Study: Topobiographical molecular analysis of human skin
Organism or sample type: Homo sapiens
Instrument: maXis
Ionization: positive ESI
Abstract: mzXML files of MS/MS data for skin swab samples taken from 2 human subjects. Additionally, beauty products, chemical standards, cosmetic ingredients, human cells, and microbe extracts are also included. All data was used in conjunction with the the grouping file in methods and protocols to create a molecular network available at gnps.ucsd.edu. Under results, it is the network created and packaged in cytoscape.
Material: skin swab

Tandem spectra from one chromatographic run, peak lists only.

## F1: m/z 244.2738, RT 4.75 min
top (above 50% of base peak) | 226.2511 / 242.2491 / 229.2070 / 242.2924 / 111.1119 / 201.1259 / 209.1500 / 195.9407 / 227.1999

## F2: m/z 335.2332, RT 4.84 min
top (above 50% of base peak) | 316.2813 / 201.0781 / 308.2341 / 209.1443 / 298.1638 / 149.0606 / 151.1456 / 240.9791 / 295.1879 / 324.6895 / 201.1204 / 261.0464 / 266.1140
high (15-50%) | 333.1750

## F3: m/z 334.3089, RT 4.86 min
top (above 50% of base peak) | 149.0593 / 316.2822
high (15-50%) | 298.2736 / 317.2949 / 299.2770 / 105.0686
mid (4-15%) | 219.2139 / 256.2756 / 122.0330 / 219.1403 / 270.1541 / 105.0325 / 233.9814 / 275.2330

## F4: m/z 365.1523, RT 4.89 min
top (above 50% of base peak) | 123.1160 / 197.0835 / 204.8679 / 321.2630 / 320.2731 / 349.1916 / 125.1005 / 331.1591 / 321.1703
high (15-50%) | 110.0733 / 363.2129 / 156.0720

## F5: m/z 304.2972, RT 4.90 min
top (above 50% of base peak) | 268.2650 / 286.2715
high (15-50%) | 256.2621 / 287.2774 / 285.2788 / 111.0806 / 225.2153 / 269.2644 / 206.0849 / 298.1603 / 238.2563 / 252.2509 / 145.1183 / 219.0222

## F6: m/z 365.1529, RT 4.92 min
top (above 50% of base peak) | 363.2169 / 100.0832 / 123.1181 / 161.9879 / 285.2741
high (15-50%) | 244.9706 / 178.1041 / 253.0521 / 309.1806 / 323.8694 / 363.2510 / 197.0108 / 333.2680

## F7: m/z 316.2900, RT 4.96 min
top (above 50% of base peak) | 280.2661 / 254.2464 / 298.2717
high (15-50%) | 299.2781 / 189.1112 / 149.0583 / 281.2667 / 219.2051 / 105.0339 / 266.1205
mid (4-15%) | 116.0679 / 300.2857 / 111.1162 / 124.0841

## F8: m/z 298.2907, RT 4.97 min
top (above 50% of base peak) | 257.2471 / 280.2631
high (15-50%) | 275.2564 / 239.2353 / 240.2440
mid (4-15%) | 258.2535 / 250.2551 / 107.0506 / 208.0646 / 276.2614 / 281.2673 / 97.1024 / 103.0749 / 279.1555

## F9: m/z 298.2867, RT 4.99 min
top (above 50% of base peak) | 280.2635 / 257.2481
high (15-50%) | 275.2585 / 281.2661
mid (4-15%) | 258.2524 / 239.2339 / 109.1007 / 296.2878 / 117.0919 / 173.1561 / 163.0751 / 282.2733 / 221.2238 / 239.1602

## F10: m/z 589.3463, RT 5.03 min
top (above 50% of base peak) | 401.2172 / 571.3081
high (15-50%) | 415.2305 / 553.3028 / 227.1278 / 383.2055 / 213.1131 / 572.3112 / 397.2202 / 125.0945 / 554.3019 / 157.0837
mid (4-15%) | 214.1111 / 535.2943

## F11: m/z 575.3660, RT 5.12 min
top (above 50% of base peak) | 387.2360 / 557.3299
high (15-50%) | 227.1279 / 369.2270 / 539.3231 / 245.1386 / 415.2357 / 125.0948 / 337.1057 / 388.2411 / 558.3368
mid (4-15%) | 455.2470 / 228.1284 / 370.2398

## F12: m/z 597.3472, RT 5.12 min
top (above 50% of base peak) | 595.3426
high (15-50%) | 561.3279 / 233.0700 / 287.1039 / 109.0988 / 559.3415 / 278.8201 / 342.2455 / 446.0870 / 295.1263 / 311.2958 / 319.1852 / 133.0871 / 199.1234

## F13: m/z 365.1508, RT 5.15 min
top (above 50% of base peak) | 285.2794 / 363.2077 / 226.0516 / 121.0664 / 251.1550 / 254.1350 / 147.0430 / 294.2493 / 308.0806 / 342.0029 / 165.0847 / 245.0672 / 335.1546 / 206.0706

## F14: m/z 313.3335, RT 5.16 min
top (above 50% of base peak) | 268.2659 / 149.0598
high (15-50%) | 269.2673 / 209.1529 / 105.0322 / 177.1635 / 294.2766 / 121.1026 / 131.0856 / 173.1140 / 295.1776 / 161.1324 / 280.2395 / 283.0757

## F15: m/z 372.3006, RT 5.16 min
top (above 50% of base peak) | 268.2628
high (15-50%) | 269.2670
mid (4-15%) | 111.0827 / 330.2444 / 370.2938 / 177.1450 / 329.1722 / 113.0696 / 201.0865 / 270.2682 / 150.1037 / 199.1431 / 254.2478 / 369.3546

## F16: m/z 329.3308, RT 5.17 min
top (above 50% of base peak) | 268.2632
high (15-50%) | 149.0603
mid (4-15%) | 269.2650 / 286.2816 / 287.2859 / 327.0878 / 293.2100 / 95.0841 / 184.0999 / 241.8811 / 163.1464 / 169.1299 / 109.1012 / 277.2119

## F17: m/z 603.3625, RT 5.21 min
top (above 50% of base peak) | 415.2322 / 227.1279
high (15-50%) | 397.2198 / 585.3250 / 567.3162 / 416.2345 / 586.3288 / 125.0958 / 568.3171
mid (4-15%) | 228.1313 / 398.2249 / 587.3318 / 245.1377 / 549.3027

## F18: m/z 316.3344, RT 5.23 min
top (above 50% of base peak) | 149.0582
high (15-50%) | 150.0623 / 298.3067 / 280.2348 / 282.2867 / 269.2627 / 284.1939 / 105.0360 / 106.0844 / 113.0949 / 121.0992 / 183.1219 / 212.2002 / 267.0748

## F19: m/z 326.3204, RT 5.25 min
top (above 50% of base peak) | 285.2799 / 308.2954
high (15-50%) | 303.2872 / 267.2683
mid (4-15%) | 324.1783 / 169.1946 / 291.1920 / 285.3213 / 304.2919 / 123.0814 / 215.1977 / 309.2996 / 249.2649 / 286.2872

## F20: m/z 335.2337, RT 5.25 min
top (above 50% of base peak) | 150.0636 / 149.0599
high (15-50%) | 284.6869 / 333.2025 / 245.2352 / 280.2362 / 130.0473 / 333.0613 / 251.9938 / 333.2609 / 139.0751 / 177.9769 / 318.0992

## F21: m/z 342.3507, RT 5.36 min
top (above 50% of base peak) | 163.0766 / 105.0334
high (15-50%) | 325.2009 / 307.1914 / 171.1007 / 155.1040 / 308.3058 / 176.1092 / 286.1547 / 217.0439 / 137.1010 / 327.0758 / 99.0398 / 120.1057

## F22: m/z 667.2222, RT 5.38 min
top (above 50% of base peak) | 353.0777
high (15-50%) | 354.0836
mid (4-15%) | 355.0799 / 143.0753 / 337.1097 / 455.2245 / 424.1991 / 215.1004 / 311.1975 / 342.1755 / 462.6653 / 507.2462 / 507.5015 / 646.5339

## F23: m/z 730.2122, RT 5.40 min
top (above 50% of base peak) | 434.0754
high (15-50%) | 417.0651 / 149.0592 / 337.1021 / 179.0029 / 435.0755 / 416.0654
mid (4-15%) | 197.0091 / 125.0960 / 105.0349 / 215.0163 / 106.0838 / 415.0154 / 297.1757

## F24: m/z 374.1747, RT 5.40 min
top (above 50% of base peak) | 149.0598
high (15-50%) | 105.0329
mid (4-15%) | 150.0632 / 273.0899 / 106.0336
low (below 4%) | 304.1704 / 116.0872 / 149.1309 / 93.0701 / 265.2065 / 336.2764 / 268.2621 / 337.2359 / 111.0784

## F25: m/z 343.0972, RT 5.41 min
top (above 50% of base peak) | 163.0751 / 149.0602 / 105.0331
high (15-50%) | 283.0285 / 341.0837 / 164.0779 / 269.0199 / 232.9982 / 267.0114 / 212.9814 / 195.0095 / 97.1024
mid (4-15%) | 150.9843 / 208.9718

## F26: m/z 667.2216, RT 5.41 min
top (above 50% of base peak) | 353.0776
high (15-50%) | 354.0817
mid (4-15%) | 149.0629 / 665.3704 / 355.0819 / 135.0739 / 661.0728 / 184.0702 / 128.9816 / 600.8566 / 210.1489 / 99.0457 / 199.1234 / 416.2234

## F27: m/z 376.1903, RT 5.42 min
top (above 50% of base peak) | 149.0594
high (15-50%) | 105.0329 / 150.0633
mid (4-15%) | 193.1565 / 126.0094 / 373.0086 / 338.3395 / 106.0370 / 233.1944 / 297.1620 / 95.0892 / 271.0862 / 97.9408 / 125.0582

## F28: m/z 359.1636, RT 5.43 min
top (above 50% of base peak) | 149.0585 / 163.0741
high (15-50%) | 105.0327 / 150.0639
mid (4-15%) | 343.2463 / 164.0827 / 106.0347 / 232.0754 / 108.0609 / 265.2103 / 303.2407 / 147.0756 / 123.1159 / 169.0833

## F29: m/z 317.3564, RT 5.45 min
top (above 50% of base peak) | 149.0591
high (15-50%) | 105.0333
mid (4-15%) | 106.0366 / 150.0635 / 106.0859 / 205.1668 / 263.2030 / 274.1687 / 272.0790 / 272.2987 / 122.1099 / 202.0292 / 287.1511 / 135.0854

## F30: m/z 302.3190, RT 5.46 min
top (above 50% of base peak) | 284.2952
high (15-50%) | 285.2978
mid (4-15%) | 267.2763 / 286.2995 / 254.2830 / 259.2570 / 240.2706 / 136.9520 / 113.0632 / 258.1537 / 266.2851 / 245.9019 / 250.2609 / 285.1164

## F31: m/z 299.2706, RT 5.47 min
top (above 50% of base peak) | 284.2949 / 257.2476
high (15-50%) | 275.2597 / 239.2364
mid (4-15%) | 137.1350 / 266.2859 / 282.2798 / 240.2632 / 276.2565 / 155.1398 / 258.2514 / 109.0998 / 279.2319 / 166.1234

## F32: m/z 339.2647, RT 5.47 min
top (above 50% of base peak) | 337.1051
mid (4-15%) | 100.9923
low (below 4%) | 97.9644 / 159.9749 / 315.9998 / 313.1858 / 146.0033 / 287.2050 / 333.1592 / 139.0352 / 163.0727 / 239.2384 / 271.1451 / 317.1176

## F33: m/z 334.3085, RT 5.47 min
top (above 50% of base peak) | 149.0591
high (15-50%) | 105.0323 / 150.0624 / 106.0361
mid (4-15%) | 263.2344 / 151.0636 / 151.1040 / 299.2608 / 97.0985 / 181.1685 / 306.9090 / 227.0599 / 126.1411 / 261.0399

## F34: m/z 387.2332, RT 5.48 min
top (above 50% of base peak) | 191.1063
high (15-50%) | 237.1479 / 173.0973
mid (4-15%) | 192.1097 / 135.0793 / 107.0499 / 121.0641 / 132.0547 / 238.1531 / 159.0760 / 145.0664 / 282.2733 / 385.2958 / 105.0715

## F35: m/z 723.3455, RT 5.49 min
top (above 50% of base peak) | 337.1044
high (15-50%) | 338.1071 / 409.1943
mid (4-15%) | 285.1902 / 339.2500 / 340.2455 / 117.0682 / 645.2997 / 335.2215 / 307.1842 / 707.4354 / 211.1704 / 611.0852 / 95.0853

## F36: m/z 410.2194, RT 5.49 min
top (above 50% of base peak) | 408.2509 / 407.2794 / 289.2538 / 290.1099 / 261.1748 / 117.0725 / 177.0973 / 262.0076 / 269.2202 / 296.0697 / 366.1442 / 275.0746 / 394.2607 / 137.1335

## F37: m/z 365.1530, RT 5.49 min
top (above 50% of base peak) | 163.0727 / 327.2271 / 275.1868 / 207.8380 / 245.0919 / 267.2632 / 304.2294 / 329.2622 / 107.0732 / 175.1132 / 323.1622

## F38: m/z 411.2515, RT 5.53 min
top (above 50% of base peak) | 309.2052 / 268.1580 / 301.1463 / 338.1751 / 373.2487 / 409.2708 / 386.2801 / 122.0967 / 357.1385 / 271.1518 / 271.1943 / 296.1041 / 153.1271 / 177.0885

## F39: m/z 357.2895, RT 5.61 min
top (above 50% of base peak) | 191.1071 / 147.0755 / 130.0494 / 163.0762
high (15-50%) | 129.0652 / 105.0311 / 161.0958 / 192.1098
mid (4-15%) | 135.0811 / 211.2083 / 311.1649 / 91.0539 / 122.1033 / 263.2343

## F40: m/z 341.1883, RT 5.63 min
top (above 50% of base peak) | 191.1076
high (15-50%) | 133.0654 / 163.0734 / 173.0975 / 192.1099
mid (4-15%) | 325.1431 / 326.1472 / 339.1082 / 135.0797 / 117.0719 / 160.0907 / 135.1171 / 147.0793 / 105.0353

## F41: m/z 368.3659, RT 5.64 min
top (above 50% of base peak) | 366.1394 / 130.0519
high (15-50%) | 197.0473 / 349.2512 / 102.0902 / 251.1614 / 285.2543 / 167.1655 / 282.2809 / 191.1036 / 199.1320 / 351.2534 / 111.1183 / 303.2837

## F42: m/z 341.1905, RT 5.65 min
top (above 50% of base peak) | 191.1057 / 163.0751
high (15-50%) | 325.1407 / 133.0653 / 173.0949 / 192.1104 / 135.0791
mid (4-15%) | 105.0334 / 161.0966 / 213.0817 / 105.0708 / 108.0527 / 126.0921 / 135.1155

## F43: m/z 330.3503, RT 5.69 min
top (above 50% of base peak) | 149.0597 / 105.0329
high (15-50%) | 150.0606 / 119.0513 / 151.1504 / 222.0755 / 125.1294 / 298.1602 / 272.8862 / 311.1940 / 163.0717 / 272.0723 / 315.1910 / 115.0740

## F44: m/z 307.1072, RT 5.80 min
top (above 50% of base peak) | 291.1967
high (15-50%) | 163.0755 / 107.0863 / 263.2014 / 165.0894 / 153.0878 / 151.1109 / 171.1037 / 245.1897
mid (4-15%) | 292.1987 / 105.0326 / 125.0938 / 188.1495 / 255.1693

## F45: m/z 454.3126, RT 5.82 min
top (above 50% of base peak) | 313.2745
high (15-50%) | 314.2753 / 436.2843 / 437.2851
mid (4-15%) | 446.8139 / 139.0822 / 393.2358 / 394.2477 / 160.9900 / 225.1646 / 246.2294 / 362.2402 / 371.8424 / 409.0228

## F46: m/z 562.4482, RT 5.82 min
top (above 50% of base peak) | 553.9082 / 554.4143 / 519.0007
high (15-50%) | 294.1811 / 554.9096 / 416.3639 / 433.3698 / 443.2740 / 545.3293 / 510.3812 / 307.0883 / 358.3393 / 556.0085 / 472.5017

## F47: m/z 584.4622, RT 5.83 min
top (above 50% of base peak) | 575.9286 / 340.3591 / 261.1067
high (15-50%) | 576.9276 / 474.7907 / 576.4292 / 388.7261 / 579.5140 / 297.3267 / 555.1556 / 385.1945 / 435.0080 / 109.1001 / 311.6924

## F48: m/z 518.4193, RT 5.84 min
top (above 50% of base peak) | 509.8854 / 510.3839
high (15-50%) | 510.8876
mid (4-15%) | 374.3318 / 177.1053 / 340.3509 / 511.3845 / 314.9547 / 514.8285 / 201.1251 / 295.0820 / 402.3589 / 488.4021 / 516.2971

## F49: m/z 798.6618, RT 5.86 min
top (above 50% of base peak) | 296.3337 / 518.3210 / 371.2408 / 328.3096 / 292.2157 / 551.2418 / 282.3215 / 269.0638 / 380.2635 / 189.1298 / 488.2846 / 529.3379 / 570.2567 / 690.4377

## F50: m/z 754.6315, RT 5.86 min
top (above 50% of base peak) | 296.3293 / 337.1084 / 407.2355 / 98.0965 / 444.7194 / 491.9555 / 110.1042 / 441.2170 / 97.0672 / 297.1348 / 311.3240 / 751.4842 / 235.0807 / 292.2180

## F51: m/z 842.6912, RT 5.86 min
top (above 50% of base peak) | 336.2364 / 525.3248 / 221.1226 / 577.3719 / 337.2419 / 492.7761 / 104.1110 / 128.0711 / 268.1222 / 839.6262 / 97.0633 / 151.1163 / 577.4818 / 642.2040

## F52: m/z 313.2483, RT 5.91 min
top (above 50% of base peak) | 105.0340 / 106.0873 / 149.0587 / 279.2334
high (15-50%) | 238.1480 / 163.1515 / 127.1099 / 311.2376 / 311.2888 / 111.1162 / 150.0642 / 221.0546 / 251.2350 / 290.2692

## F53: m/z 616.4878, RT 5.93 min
top (above 50% of base peak) | 599.4348 / 610.9336
high (15-50%) | 229.2157 / 600.4390 / 611.4483 / 133.0857 / 273.2453 / 459.2814 / 566.9470 / 403.8160 / 605.4265 / 614.4020 / 106.0326 / 345.1017

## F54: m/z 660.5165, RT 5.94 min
top (above 50% of base peak) | 365.1356
high (15-50%) | 643.4593 / 644.4633 / 133.0848 / 105.0311 / 654.9553 / 319.1870 / 229.2168 / 630.9671 / 101.0582 / 117.0961 / 658.3742 / 177.1106 / 477.7668

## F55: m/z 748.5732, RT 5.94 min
top (above 50% of base peak) | 731.5071 / 401.1038 / 163.0748 / 177.1105 / 746.5498
high (15-50%) | 191.0017 / 397.2452 / 267.1266 / 150.0208 / 227.1257 / 261.2100 / 394.2646 / 539.7256 / 576.2349

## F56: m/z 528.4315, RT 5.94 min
top (above 50% of base peak) | 511.3850
high (15-50%) | 512.3923 / 362.1242 / 177.1161 / 371.2295 / 229.2152
mid (4-15%) | 322.3505 / 117.0903 / 273.2419 / 133.0852 / 522.9120 / 426.2283 / 346.7843 / 404.3235

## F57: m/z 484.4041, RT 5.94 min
top (above 50% of base peak) | 467.3580
high (15-50%) | 133.0859 / 273.2430 / 229.2144 / 177.1086 / 327.2011 / 468.3609 / 141.1102 / 338.0435 / 105.0312 / 112.0864 / 469.3672 / 163.0739 / 283.1777

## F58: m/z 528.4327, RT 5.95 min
top (above 50% of base peak) | 511.3822
high (15-50%) | 133.0853 / 512.3860 / 522.8891 / 371.2290 / 177.1116 / 273.2403 / 229.2147
mid (4-15%) | 327.2033 / 523.3953 / 117.0919 / 185.1915 / 221.1380 / 500.8814

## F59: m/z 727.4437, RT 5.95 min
top (above 50% of base peak) | 385.2663
high (15-50%) | 365.1405 / 386.2691
mid (4-15%) | 724.5682 / 677.4284 / 173.0828 / 196.0908 / 337.1046 / 567.2834 / 118.0901 / 323.1650 / 471.2232 / 604.7470 / 132.1073

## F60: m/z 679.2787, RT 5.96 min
top (above 50% of base peak) | 337.1032 / 365.1366
high (15-50%) | 338.1091
mid (4-15%) | 366.1432 / 109.0614 / 333.8999 / 406.1808 / 149.1285 / 189.1571 / 163.0753 / 245.1667 / 287.0129 / 291.1437 / 402.3313

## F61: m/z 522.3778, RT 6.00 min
top (above 50% of base peak) | 184.0715 / 504.3380 / 339.2856
high (15-50%) | 519.8684 / 104.1091 / 185.0756 / 520.3755 / 124.9987 / 477.0241 / 511.3246 / 254.1444 / 507.5014 / 519.3217 / 203.0903

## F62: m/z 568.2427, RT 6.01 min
top (above 50% of base peak) | 149.0595 / 341.1013
high (15-50%) | 193.0865 / 105.0321
mid (4-15%) | 150.0628 / 565.2927 / 342.1036 / 385.1171 / 194.0893 / 259.7084 / 337.7649 / 528.5053 / 427.0826 / 435.3438

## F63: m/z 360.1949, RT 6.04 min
top (above 50% of base peak) | 163.0752
high (15-50%) | 105.0333
mid (4-15%) | 164.0792

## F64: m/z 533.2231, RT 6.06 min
top (above 50% of base peak) | 362.1278
high (15-50%) | 503.1375 / 363.1297
mid (4-15%) | 105.0329 / 163.0762 / 504.1401 / 399.1132 / 521.1482 / 179.0011 / 160.9924 / 301.1020 / 531.3675
low (below 4%) | 364.1326 / 439.1479

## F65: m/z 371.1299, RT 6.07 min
top (above 50% of base peak) | 105.0334 / 163.0758
high (15-50%) | 283.2613 / 284.2705 / 164.0801
mid (4-15%) | 209.0263 / 237.0049 / 253.0157 / 181.0179 / 338.6723 / 206.9990 / 265.0122 / 106.0378 / 260.0578

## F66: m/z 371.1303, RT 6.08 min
top (above 50% of base peak) | 163.0751 / 105.0334
high (15-50%) | 283.2613 / 164.0777
mid (4-15%) | 191.0000 / 106.0359 / 369.1133 / 368.3550 / 310.0926 / 253.0185 / 315.0442 / 369.3634 / 199.1710 / 319.0642

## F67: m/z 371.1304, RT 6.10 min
top (above 50% of base peak) | 163.0757 / 105.0329
high (15-50%) | 283.2609 / 164.0805
mid (4-15%) | 309.0963 / 310.1000 / 253.0158 / 293.0373 / 311.0548 / 369.2601 / 369.1198 / 279.0258 / 106.0372 / 168.9980

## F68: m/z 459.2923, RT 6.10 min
top (above 50% of base peak) | 191.1071
high (15-50%) | 163.0759 / 309.2062 / 414.0748 / 105.0319 / 173.0984
mid (4-15%) | 192.1093 / 135.0794 / 253.1429 / 328.0592 / 107.0473 / 270.0217 / 310.0473 / 167.9837

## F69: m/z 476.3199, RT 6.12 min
top (above 50% of base peak) | 191.1071
high (15-50%) | 309.2043 / 192.1085 / 135.0801 / 173.0972
mid (4-15%) | 175.1327 / 323.1605 / 459.2718 / 107.0496 / 324.1699 / 253.1385 / 310.2127 / 419.2668 / 133.0871

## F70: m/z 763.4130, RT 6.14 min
top (above 50% of base peak) | 421.2325
high (15-50%) | 422.2365
mid (4-15%) | 365.1369 / 321.1449 / 423.2387 / 221.0560 / 435.0816
low (below 4%) | 146.9851 / 422.7071 / 163.0743 / 438.0925 / 141.0863 / 424.2398 / 203.0412

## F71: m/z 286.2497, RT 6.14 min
top (above 50% of base peak) | 284.3302
mid (4-15%) | 211.2079 / 123.1146 / 263.1351 / 139.1112 / 180.0089 / 97.1004 / 141.1673 / 187.1662 / 229.2130 / 251.2178 / 205.1838

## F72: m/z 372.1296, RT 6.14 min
top (above 50% of base peak) | 163.0756 / 105.0331 / 370.1161
mid (4-15%) | 164.0765 / 106.0399 / 309.0976 / 283.2606 / 270.0527 / 236.9926 / 251.0477 / 117.0682 / 313.0615 / 119.0838 / 238.0374

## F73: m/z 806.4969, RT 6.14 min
top (above 50% of base peak) | 464.3128
high (15-50%) | 465.3124 / 292.3008 / 293.3031
mid (4-15%) | 492.0497 / 484.1283 / 466.3249 / 527.3176 / 461.0757 / 367.3244 / 462.0559 / 483.8265 / 119.0816 / 105.0278

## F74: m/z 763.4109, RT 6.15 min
top (above 50% of base peak) | 421.2329
high (15-50%) | 365.1361 / 422.2358
mid (4-15%) | 321.1398 / 366.1401 / 146.9825 / 436.0992 / 105.0352 / 437.0901
low (below 4%) | 423.0930 / 163.0711 / 418.2968 / 435.0919 / 203.0437

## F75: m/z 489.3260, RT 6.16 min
top (above 50% of base peak) | 313.2718 / 338.0467 / 163.0743
high (15-50%) | 239.2380 / 215.0559 / 355.2860 / 233.0615 / 314.2733 / 105.0322 / 356.2886 / 294.0192 / 141.0176 / 169.0471 / 97.0299

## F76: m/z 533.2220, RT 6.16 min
top (above 50% of base peak) | 362.1270
high (15-50%) | 363.1287 / 503.1366 / 105.0327 / 530.3062
mid (4-15%) | 504.1347 / 163.0745 / 301.1060 / 399.1140 / 400.1252 / 311.0501 / 515.3696 / 327.2666 / 531.4301

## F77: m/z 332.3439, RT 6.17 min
top (above 50% of base peak) | 149.0583
high (15-50%) | 240.2708 / 105.0342 / 311.0606 / 313.2644
mid (4-15%) | 150.9867 / 134.0820 / 289.1320 / 106.0480 / 157.0861 / 251.1264 / 292.1452 / 294.2354 / 295.2081

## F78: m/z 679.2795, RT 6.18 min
top (above 50% of base peak) | 365.1347
high (15-50%) | 337.1036 / 366.1374 / 367.1412 / 338.1115
mid (4-15%) | 337.2049 / 676.4148 / 163.0803 / 368.7967 / 100.0753 / 327.2342 / 327.6515 / 402.1796 / 421.2925

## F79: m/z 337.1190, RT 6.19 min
top (above 50% of base peak) | 120.0948 / 293.0259 / 299.2975 / 335.2198 / 198.9999 / 257.2503 / 313.0942 / 151.0673 / 279.2318 / 280.1295 / 321.0169
high (15-50%) | 335.1904

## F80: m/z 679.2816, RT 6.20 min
top (above 50% of base peak) | 365.1367 / 337.1043
high (15-50%) | 366.1385
mid (4-15%) | 133.0894 / 659.5501 / 338.1115 / 672.3458 / 161.1034 / 367.1605 / 223.1433 / 227.2037 / 244.1621 / 537.2711 / 163.0777

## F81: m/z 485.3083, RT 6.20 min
top (above 50% of base peak) | 313.2729
high (15-50%) | 314.2786 / 141.1163 / 213.1105
mid (4-15%) | 294.2149 / 351.2749 / 435.7046 / 397.0328 / 109.1008 / 483.2733 / 369.2015 / 475.3666 / 312.8656 / 442.3030

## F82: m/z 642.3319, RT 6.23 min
top (above 50% of base peak) | 313.1419 / 335.1258
high (15-50%) | 149.0230 / 314.1450 / 205.0869
mid (4-15%) | 91.0533 / 206.0881 / 150.0271 / 239.0664 / 240.0736 / 621.4150 / 195.1206 / 372.7092
low (below 4%) | 129.0809

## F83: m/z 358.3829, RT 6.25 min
top (above 50% of base peak) | 163.0748
high (15-50%) | 105.0345
mid (4-15%) | 301.1359 / 259.1896 / 264.1682 / 137.1009 / 162.9940 / 132.0547 / 164.0808 / 225.1436
low (below 4%) | 137.9869 / 319.1743 / 334.1469 / 355.3708

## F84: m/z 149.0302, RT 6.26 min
top (above 50% of base peak) | 121.0303 / 105.0318
high (15-50%) | 128.9477 / 106.0347 / 131.9336 / 129.0200

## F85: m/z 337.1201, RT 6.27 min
top (above 50% of base peak) | 335.1241
high (15-50%) | 258.2591 / 88.9527 / 292.1622 / 335.2090 / 277.2155 / 295.1263 / 192.1355 / 117.0703 / 132.0113 / 147.1177 / 192.9079 / 239.1676 / 239.9770

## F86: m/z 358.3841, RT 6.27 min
top (above 50% of base peak) | 163.0759
high (15-50%) | 105.0342
mid (4-15%) | 301.1425 / 356.3948 / 164.0795 / 255.1406 / 106.0409 / 149.0945 / 262.1203 / 229.1649 / 245.2382 / 97.9663 / 179.0021 / 251.2053

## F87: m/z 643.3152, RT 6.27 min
top (above 50% of base peak) | 365.1355
high (15-50%) | 366.1360
mid (4-15%) | 634.4718 / 367.1356 / 640.3458 / 633.9634 / 339.8038 / 301.1554 / 133.1009 / 339.8845 / 152.0807 / 405.8322 / 111.0805 / 292.2778

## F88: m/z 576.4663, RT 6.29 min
top (above 50% of base peak) | 301.1408
high (15-50%) | 279.1586 / 567.9259 / 302.1453 / 568.4308
mid (4-15%) | 149.0245 / 297.0662 / 532.4528 / 328.3323 / 549.7303 / 227.1469 / 243.1537 / 154.0930 / 237.1336

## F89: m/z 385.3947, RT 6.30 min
top (above 50% of base peak) | 324.3256
high (15-50%) | 325.3285
mid (4-15%) | 383.2085 / 304.1635 / 135.0946 / 176.1461 / 210.9133 / 375.1389 / 112.0507 / 130.0427 / 147.0694 / 332.1003 / 111.1224 / 157.1360

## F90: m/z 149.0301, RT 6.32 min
top (above 50% of base peak) | 121.0284 / 105.0314
high (15-50%) | 115.9543 / 128.9567 / 112.9521
mid (4-15%) | 130.0117 / 130.9637

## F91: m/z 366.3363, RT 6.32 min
top (above 50% of base peak) | 195.1234
high (15-50%) | 349.2909 / 350.2955 / 324.3246 / 243.0922 / 196.1187 / 349.2558 / 109.1008 / 278.0867 / 345.2235 / 120.0795 / 135.1131 / 359.1700
